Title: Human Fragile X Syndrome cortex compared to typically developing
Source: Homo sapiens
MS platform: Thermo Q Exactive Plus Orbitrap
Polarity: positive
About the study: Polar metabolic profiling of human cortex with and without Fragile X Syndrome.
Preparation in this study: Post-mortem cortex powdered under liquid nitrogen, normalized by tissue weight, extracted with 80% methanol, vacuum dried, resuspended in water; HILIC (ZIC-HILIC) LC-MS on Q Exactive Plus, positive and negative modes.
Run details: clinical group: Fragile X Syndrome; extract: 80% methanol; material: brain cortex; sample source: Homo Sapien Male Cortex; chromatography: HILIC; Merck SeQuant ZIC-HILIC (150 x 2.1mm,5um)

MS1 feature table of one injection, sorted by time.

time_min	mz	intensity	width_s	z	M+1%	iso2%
2.28	300.192	1.2e5	28	-	-	-
2.28	135.102	6.7e4	15	-	-	-
2.28	105.074	5.1e4	42	-	-	-
2.28	157.170	3.3e4	10	-	-	-
2.30	174.076	1.2e5	28	-	-	-
2.30	208.064	7.3e4	42	-	-	-
2.30	146.060	5.3e4	23	-	-	-
2.30	215.139	4.8e4	17	-	-	-
2.33	164.054	4.9e4	33	-	-	-
2.33	238.127	4.5e4	9	-	-	-
2.33	240.180	3.7e4	7	-	-	-
2.33	146.165	3.7e4	19	-	-	-
2.35	286.143	2.5e5	28	1	19	-
2.35	212.084	1.1e5	42	-	-	-
2.35	138.091	9.7e4	32	-	-	-
2.35	124.043	8.0e4	17	-	-	-
2.35	280.121	5.5e4	38	-	-	-
2.38	119.086	5.0e5	141	1	10	-
2.38	194.085	4.9e5	46	-	-	-
2.38	136.022	4.4e5	180	1	10	-
2.38	222.079	2.1e5	35	-	-	-
2.38	144.102	1.9e5	38	-	-	-
2.38	158.082	9.9e4	19	-	-	-
2.38	129.139	5.0e4	15	-	-	-
2.38	331.205	4.5e4	9	-	-	-
2.38	118.082	4.4e4	32	-	-	-
2.38	383.229	3.6e4	13	-	-	-
2.38	166.053	3.5e4	16	-	-	-
2.40	190.107	4.2e5	59	-	-	-
2.40	130.050	2.0e5	48	-	-	-
2.40	112.076	1.2e5	31	-	-	-
2.40	139.050	4.9e4	32	-	-	-
2.40	165.091	4.7e4	10	-	-	-
2.40	152.107	4.5e4	33	-	-	-
2.40	170.100	3.7e4	12	-	-	-
2.43	382.161	1.2e5	45	-	-	-
2.43	155.107	6.3e4	19	-	-	-
2.43	124.112	5.0e4	35	-	-	-
2.43	134.071	4.6e4	22	-	-	-
2.43	234.185	4.1e4	25	-	-	-
